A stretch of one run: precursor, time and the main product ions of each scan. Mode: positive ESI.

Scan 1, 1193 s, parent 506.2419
156.1644	5
184.0413	5
221.0923	10
240.0475	12
302.1561	12
322.1898	7
365.3403	100
389.3529	5
419.4082	11
422.2731	10
432.3759	7
434.4505	8
436.3434	22
443.3371	11
446.3731	12
447.4808	12
461.1158	69
462.4260	8
468.3280	6
470.5090	16
472.1094	10
488.2166	50

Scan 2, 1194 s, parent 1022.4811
538.2728	25
655.3112	25
693.2977	27
695.4182	39
758.0472	21
761.8396	27
773.4673	47
806.4790	28
839.5874	23
881.6254	55
897.3091	24
923.4314	22
935.3988	99
946.3157	61
960.5660	33
962.4252	25
963.3979	42
976.4739	45
985.7742	27
999.8298	38
1004.4077	100
1005.5645	40

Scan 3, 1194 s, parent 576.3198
119.0854	100
133.0646	13
263.1273	15

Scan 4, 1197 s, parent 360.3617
91.0969	15
220.0338	17
268.2902	100
269.3168	70
291.3276	5
343.2779	27
344.1799	39

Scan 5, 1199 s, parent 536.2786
149.0447	20
184.0731	91
281.0508	27
299.0612	35
323.0323	5
344.9763	8
359.0295	5
377.0896	7
378.0944	23
379.0966	32
415.0362	15
433.1518	7
434.1570	43
435.1591	100

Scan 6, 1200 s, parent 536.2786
183.9488	14
281.0767	9
433.2502	10
434.0901	46
435.1477	100
479.2166	5
480.2592	18
491.2809	4
495.0818	15
503.0423	6
518.1662	20
519.1843	29

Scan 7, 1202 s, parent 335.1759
204.9889	5
213.1262	13
223.0458	33
243.1880	45
251.2655	6
265.3057	10
271.2228	40
277.1819	20
279.0265	100
281.1148	5
289.3091	5

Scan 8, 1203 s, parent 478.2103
97.0431	5
106.8527	5
123.0794	6
127.1107	7
136.9998	23
137.0592	9
155.0101	44
184.0732	54
193.0256	17
195.0030	7
195.8623	5
211.0366	9
212.0305	13
341.3031	20
362.9944	6
391.1691	32
419.2550	8
433.1540	100

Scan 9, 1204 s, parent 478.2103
155.0221	7
184.1013	6
341.3163	55
342.3391	32
378.2844	5
419.2234	11
433.2118	100
459.3194	12
460.3361	30
461.2267	7

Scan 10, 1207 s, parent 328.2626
121.1011	4
131.0852	6
133.1008	4
135.1166	3
145.1009	5
147.1167	4
159.1168	6
161.1322	4
171.1167	3
173.1322	7
175.1477	3
187.1480	4
199.1479	3
201.1635	4
213.1635	5
227.1791	6
269.2259	13
283.2054	3
283.2419	4
293.2258	18
311.2366	54
328.2609	100

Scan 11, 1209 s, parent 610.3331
95.0858	4
149.0448	16
155.0102	4
159.0648	10
167.9791	4
184.0734	8
221.0842	25
239.0950	13
267.2681	4
281.0513	14
285.0093	26
299.0618	19
341.3045	6
344.9749	4
355.0699	85
400.9842	10
415.0357	8
418.9955	4
425.3261	100
437.2039	5
498.2587	6

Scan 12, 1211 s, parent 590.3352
390.3445	4
434.1637	4
449.3351	30
532.4656	8
546.3432	5
554.5875	10
555.4547	11
571.5303	24
572.4371	100
573.4297	42

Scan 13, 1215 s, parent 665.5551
279.1610	30
337.2325	29
351.2677	26
353.1859	22
427.3799	33
443.7690	19
466.3628	22
491.3262	26
520.3876	25
524.3488	64
525.4228	28
533.5869	28
542.2903	23
567.5151	49
578.3016	19
585.3721	29
586.5499	43
606.4940	23
607.8625	99
610.7228	30
647.3038	100
648.4901	25

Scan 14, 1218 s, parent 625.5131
117.0900	17
130.9368	15
141.8409	15
147.9318	17
184.0735	56
225.0439	24
277.2165	20
279.2318	18
293.2089	18
294.2494	20
295.2726	40
297.9046	19
363.6805	19
440.3451	37
445.1660	16
467.3831	100
485.3190	39
519.5184	16
539.7905	20
583.3006	26
589.4910	40
607.5053	48

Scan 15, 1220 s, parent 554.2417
129.0546	4
184.0735	8
223.0516	5
279.1122	5
321.0283	5
465.2369	6
509.1846	100

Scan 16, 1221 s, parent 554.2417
413.3406	5
496.3374	6
509.1554	100
535.6078	4
536.4657	18
537.3641	5

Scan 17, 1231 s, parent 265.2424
108.1181	6
109.0879	7
137.1411	9
148.1143	4
151.8207	8
164.1029	15
180.1411	7
219.2325	5
221.2712	4
245.2343	9
247.1968	100

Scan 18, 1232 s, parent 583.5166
142.0683	4
280.2541	4
304.1813	9
341.2693	22
409.3251	5
431.3631	7
432.9446	6
442.2230	100
443.1498	57
443.8092	26
444.5197	7
473.2352	12
485.4560	6
523.4713	9
525.3740	4
565.3870	80
566.3711	9

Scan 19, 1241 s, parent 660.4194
184.0332	77
207.9906	4
377.3504	3
381.1902	3
392.2110	3
477.3970	3
478.4798	4
506.6743	10
562.4635	9
573.2938	3
598.4598	6
624.7385	5
641.6395	9
642.4396	13
660.4121	100

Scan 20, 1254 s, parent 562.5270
183.2012	8
222.0499	9
264.2554	18
265.2852	15
280.2422	15
281.1613	38
282.1709	71
283.2291	20
334.2938	7
341.3111	14
364.3432	31
390.3099	55
408.4253	8
421.4079	100
461.2812	31
470.4017	7
516.4911	7
517.7124	15
519.1121	8
527.4554	7
544.4343	69
545.5612	61

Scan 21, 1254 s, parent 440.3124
266.2841	68
267.2874	38
268.2909	100
284.2946	27
285.2980	18
286.3010	55
365.2646	4
366.2667	18
422.2930	57

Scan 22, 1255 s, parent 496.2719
104.1069	30
184.0731	100
478.3292	7

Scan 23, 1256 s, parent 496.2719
103.9875	9
184.1896	21
219.1815	71
251.0981	20
252.2214	18
283.0895	19
342.0551	31
411.4104	24
412.3616	13
422.2177	5
432.4473	18
434.9550	21
440.2719	41
451.4135	29
468.3323	14
478.3402	100
479.0078	27
484.3047	32
487.3305	41

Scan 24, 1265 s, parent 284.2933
115.0439	3
128.1213	7
138.1629	4
141.1254	4
150.0836	5
152.1795	4
165.1081	6
178.1501	4
184.1371	4
185.1898	4
187.0978	11
213.1480	12
217.2334	3
237.1913	10
239.0568	6
242.1660	22
248.1794	8
255.9326	26
266.3151	16
267.2425	47
276.9370	19
284.2900	100

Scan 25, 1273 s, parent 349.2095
151.0878	6
170.1339	10
175.2018	15
179.1436	6
195.2372	12
207.0447	35
208.0514	35
221.2495	6
261.1946	6
266.2367	52
293.2917	20
306.8307	8
312.2917	13
313.3310	9
331.3382	45
332.2516	100

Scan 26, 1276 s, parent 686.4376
183.9680	100
381.9774	4
407.2686	6
430.1066	6
447.0226	4
545.3253	10
588.7725	5
599.4379	6
627.3458	9
642.4828	7
643.3972	11
650.2589	6
668.3456	28
669.2596	6

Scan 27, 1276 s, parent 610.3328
149.0448	12
184.0731	5
221.0842	22
239.0944	9
281.0511	12
285.0091	13
299.0616	15
355.0697	100
400.9842	8
415.0352	9
425.3260	32
610.3376	41

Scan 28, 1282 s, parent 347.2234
144.1868	7
170.1476	17
206.1143	31
207.0450	5
208.1369	5
264.1646	88
265.1379	12
330.2404	100
331.2549	55

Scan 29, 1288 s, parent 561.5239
245.2086	5
246.2134	7
263.1749	9
264.2199	18
265.3043	7
280.2064	65
281.2345	100
282.3000	54
355.2969	4
390.3019	5
417.3599	7
473.4153	5
490.5746	5
525.0745	5
526.4066	4
542.7458	4
543.4647	26
544.6076	29

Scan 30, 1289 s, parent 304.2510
175.7868	1
199.8777	1
269.3143	1
304.2514	100

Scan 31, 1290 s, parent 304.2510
149.0334	10
171.1478	6
189.1942	34
205.9679	14
258.3125	6
269.3102	24
286.1519	21
287.1607	100

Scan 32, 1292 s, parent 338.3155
91.0691	5
95.1258	9
169.0729	4
211.1137	8
226.0284	5
228.0268	20
267.2407	11
275.2178	13
282.1948	7
292.3001	30
296.2083	7
297.2108	6
303.2309	24
306.2565	17
310.1130	5
320.2823	100
321.2776	76
324.0245	5
338.3176	48

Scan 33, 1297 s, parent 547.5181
146.9815	100
147.9846	9
341.3040	15
342.3075	50
461.2623	6
487.2770	5
488.2821	49

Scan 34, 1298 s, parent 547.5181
487.2441	17
488.2995	100
529.4160	4

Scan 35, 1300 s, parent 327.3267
147.1692	7
174.9755	8
201.0879	4
211.1777	6
215.0251	9
230.2047	5
245.2175	4
250.9626	100
264.1709	6
271.1422	11
282.2849	91
283.0982	5
286.2737	5
292.3193	6
299.3312	4
309.1941	32
310.2390	29

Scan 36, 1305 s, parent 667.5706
184.0900	51
247.0001	30
285.0130	26
295.1483	22
327.2522	70
341.2563	20
366.9263	21
383.1478	22
491.5044	33
495.4893	40
509.1866	25
513.2931	30
526.3175	27
569.3732	97
570.4986	58
584.4716	42
589.3940	30
635.5303	37
649.1629	44
650.3481	100
651.3011	28
658.4568	23

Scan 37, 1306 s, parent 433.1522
208.8979	7
210.8541	9
215.0500	10
223.0753	8
245.0002	10
279.1080	21
318.8719	12
320.8948	100
321.8529	8
322.8604	58
335.1613	21
377.0438	80
415.2861	14
416.2950	5

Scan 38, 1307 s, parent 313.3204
123.1004	6
129.0685	21
136.9274	5
151.1990	7
153.1900	6
183.0677	17
201.0834	19
205.0770	21
211.2236	11
225.1482	8
234.1043	9
239.0685	16
243.0797	5
250.2941	5
255.1345	5
263.3192	7
267.0814	8
271.1819	8
277.2356	7
281.2435	13
295.2254	100
296.2296	6

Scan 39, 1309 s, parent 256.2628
142.0319	5
202.0805	28
210.0600	9
220.2345	18
221.2559	10
238.1490	100
239.1341	49

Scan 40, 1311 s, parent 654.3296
369.1761	11
388.2109	5
513.4368	6
542.2331	5
598.3157	100
599.2363	4
637.3107	52

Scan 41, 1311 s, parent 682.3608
393.0859	4
525.1805	20
581.2423	100
582.2468	26
637.3051	47
638.3091	14

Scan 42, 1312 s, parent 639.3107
337.0236	9
338.0268	10
339.0282	8
393.0853	9
394.0888	17
395.0913	14
470.1208	5
471.1232	6
526.1830	24
527.1859	47
582.2456	21
583.2484	100
639.3110	9

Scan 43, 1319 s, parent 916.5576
147.1166	5
184.0727	9
337.0238	21
393.0858	32
469.1165	10
525.1812	61
581.2419	100
637.3029	7

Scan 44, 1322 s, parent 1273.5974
525.2345	20
581.2839	38
637.3433	100

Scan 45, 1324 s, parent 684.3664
255.2685	5
283.9140	7
293.7591	5
359.0251	7
423.7601	6
475.0385	5
525.1540	13
526.1804	14
527.1820	25
551.7020	5
552.4783	6
582.2454	37
583.2470	100
612.0557	6
623.6946	6
639.3098	39

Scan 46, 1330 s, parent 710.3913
156.9688	8
164.9226	5
203.1171	5
217.1758	14
245.1213	7
341.2962	25
343.3530	20
445.1125	35
454.2826	52
473.4865	19
525.3470	45
551.6796	16
560.6348	49
569.4384	100
600.2891	26
612.5515	36
623.4011	41
674.6757	24
692.3772	52

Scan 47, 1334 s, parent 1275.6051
525.1624	18
526.2872	10
527.2601	9
581.3720	39
582.3514	51
583.4278	17
637.3032	67
638.3746	100
639.4022	67

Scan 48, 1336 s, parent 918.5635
184.0729	70
220.2610	6
237.8380	6
281.2643	5
341.3045	12
393.0957	7
452.2672	5
461.8847	5
510.1357	6
525.1727	8
526.1788	27
527.1805	17
565.1827	6
581.2399	39
582.2463	100
583.2485	74
637.2913	9
638.3055	23
639.3100	28
786.9357	6
885.2988	5
911.5849	6

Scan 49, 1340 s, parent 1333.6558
668.6039	21
690.2571	48
697.4882	97
828.7400	100
1024.6121	34
1275.7684	45
1276.4178	71
1301.5571	61

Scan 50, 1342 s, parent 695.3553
303.0098	26
356.2274	27
392.3779	13
503.5036	18
509.4832	42
510.4655	33
526.3489	21
530.3872	18
553.5823	19
554.5716	19
579.3555	34
596.6682	21
621.3006	35
622.1529	17
623.5320	20
631.5133	19
636.7661	18
638.3535	17
641.5453	31
658.2551	26
663.5473	38
677.1415	100

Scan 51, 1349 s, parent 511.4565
129.0549	11
135.0904	45
191.2339	12
227.1161	37
247.2015	19
255.2565	14
263.1793	13
267.2704	19
291.1874	18
294.3454	21
312.3832	12
323.3442	19
369.3862	24
391.2728	29
439.4391	11
452.1974	19
453.4808	24
455.4653	62
459.7609	44
486.2789	39
493.4062	100
494.3944	56

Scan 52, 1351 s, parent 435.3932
154.0429	44
171.0707	100
417.3951	6
418.3253	82

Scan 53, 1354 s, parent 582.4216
147.1168	5
239.0467	5
337.0236	24
338.0270	15
393.0858	25
394.0893	30
469.1165	7
470.1211	21
525.1800	16
526.1836	100

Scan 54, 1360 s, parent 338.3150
95.0857	70
97.0648	40
97.1007	64
100.0464	31
100.0751	31
109.1017	61
121.1019	46
123.1168	39
128.1060	60
135.1167	63
163.1489	41
278.1156	34
283.8025	27
283.8267	25
303.3033	100
320.3294	45
321.3162	91

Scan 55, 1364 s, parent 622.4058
135.0041	9
184.0395	100
210.0941	7
282.1052	13
308.2576	9
342.2866	6
435.2823	5
478.5005	21
524.2888	12
563.3348	16
566.5370	35
579.3599	11
603.2897	9
605.1956	11

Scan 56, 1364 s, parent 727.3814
184.0732	100
185.0771	5
219.1738	8
369.1823	16
543.3665	5
557.2070	8
613.2675	34
669.3308	49

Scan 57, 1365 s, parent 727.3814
184.1346	6
628.5406	13
629.5828	6
667.5039	13
668.4749	6
669.4182	100
670.1803	5
683.3911	8
708.5590	8
709.4884	9

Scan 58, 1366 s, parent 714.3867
184.0733	5
283.1095	4
313.1202	11
369.1825	55
557.2067	31
613.2690	100
669.3317	100

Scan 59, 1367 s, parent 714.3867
184.0950	5
341.3781	5
524.3204	6
669.4225	100
696.4894	13

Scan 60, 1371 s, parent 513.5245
256.1986	48
257.2141	100
258.2175	54

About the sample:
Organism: Mus musculus
Acquired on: LTQ Orbitrap Velos
Study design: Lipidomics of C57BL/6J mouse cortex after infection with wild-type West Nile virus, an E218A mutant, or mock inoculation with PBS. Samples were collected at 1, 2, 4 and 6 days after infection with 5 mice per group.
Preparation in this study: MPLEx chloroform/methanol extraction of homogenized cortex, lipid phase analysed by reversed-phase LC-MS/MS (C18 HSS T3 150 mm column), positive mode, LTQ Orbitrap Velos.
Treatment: West Nile virus E218A mutant
Method: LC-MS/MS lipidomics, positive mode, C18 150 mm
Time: 2 days
Strain: C57BL/6J
Extract: MPLEx chloroform/methanol, lipid phase
Material: brain cortex
Study: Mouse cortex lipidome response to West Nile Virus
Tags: omics, lipidomics, WNV
Accession: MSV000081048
